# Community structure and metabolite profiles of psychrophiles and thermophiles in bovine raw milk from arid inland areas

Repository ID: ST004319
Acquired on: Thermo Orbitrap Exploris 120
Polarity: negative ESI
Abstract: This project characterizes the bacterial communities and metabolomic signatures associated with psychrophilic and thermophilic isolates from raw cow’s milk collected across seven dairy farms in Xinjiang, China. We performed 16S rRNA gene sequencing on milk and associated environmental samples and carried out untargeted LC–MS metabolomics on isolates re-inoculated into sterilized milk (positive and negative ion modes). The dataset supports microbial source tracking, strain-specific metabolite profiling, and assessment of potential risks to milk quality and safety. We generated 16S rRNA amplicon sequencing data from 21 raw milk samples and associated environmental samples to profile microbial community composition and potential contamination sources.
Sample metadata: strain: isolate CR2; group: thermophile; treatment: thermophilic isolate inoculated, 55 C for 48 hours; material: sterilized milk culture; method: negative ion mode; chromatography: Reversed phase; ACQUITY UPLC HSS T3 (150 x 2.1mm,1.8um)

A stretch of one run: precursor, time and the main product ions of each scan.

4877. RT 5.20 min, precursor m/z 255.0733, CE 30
strong (>30%): 73.3833 129.6723 158.7659 180.0645

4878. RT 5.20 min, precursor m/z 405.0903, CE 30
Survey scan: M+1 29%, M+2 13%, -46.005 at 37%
strong (>30%): 226.9886 268.1228 269.0356 336.1480
medium (5-30%): 329.2610

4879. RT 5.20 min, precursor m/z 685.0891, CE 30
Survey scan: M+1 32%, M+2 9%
strong (>30%): 116.9288
medium (5-30%): 80.6610 83.2607 334.2827 551.2397

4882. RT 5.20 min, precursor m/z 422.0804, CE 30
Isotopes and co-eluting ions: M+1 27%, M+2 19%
strong (>30%): 61.9885
medium (5-30%): 61.9000 184.8336 276.0190

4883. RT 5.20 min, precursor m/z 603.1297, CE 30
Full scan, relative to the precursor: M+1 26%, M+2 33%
strong (>30%): 329.0667
medium (5-30%): 102.6527 138.4672 162.4458 281.2466 443.7036

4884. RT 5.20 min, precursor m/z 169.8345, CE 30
strong (>30%): 125.0248 132.8685 134.8655 169.8347
medium (5-30%): 56.0874 102.1418 163.8392

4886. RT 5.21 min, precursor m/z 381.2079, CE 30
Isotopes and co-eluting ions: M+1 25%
strong (>30%): 381.2105
medium (5-30%): 116.9291 312.1375
weak (<5%): 85.8973 89.9939 100.9341 207.9685 245.0825 250.2377 297.1147 337.1851

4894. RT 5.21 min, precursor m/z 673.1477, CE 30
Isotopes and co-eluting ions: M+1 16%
strong (>30%): 103.0406 245.8953 248.9937 355.2000 469.1057 489.1122

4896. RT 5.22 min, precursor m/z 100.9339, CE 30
strong (>30%): 100.9339
medium (5-30%): 73.0297
weak (<5%): 57.0347 59.0140

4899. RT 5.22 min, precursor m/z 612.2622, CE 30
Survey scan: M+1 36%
strong (>30%): 116.9287
weak (<5%): 219.0476 239.1408 490.1162

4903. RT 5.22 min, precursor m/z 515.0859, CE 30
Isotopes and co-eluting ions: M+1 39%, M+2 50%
strong (>30%): 347.0116
medium (5-30%): 347.0623 348.0136 461.0987
weak (<5%): 462.0987

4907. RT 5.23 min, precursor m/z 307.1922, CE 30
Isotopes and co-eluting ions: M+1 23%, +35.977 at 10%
strong (>30%): 245.1914 263.2037 289.1812 303.1203 307.1941
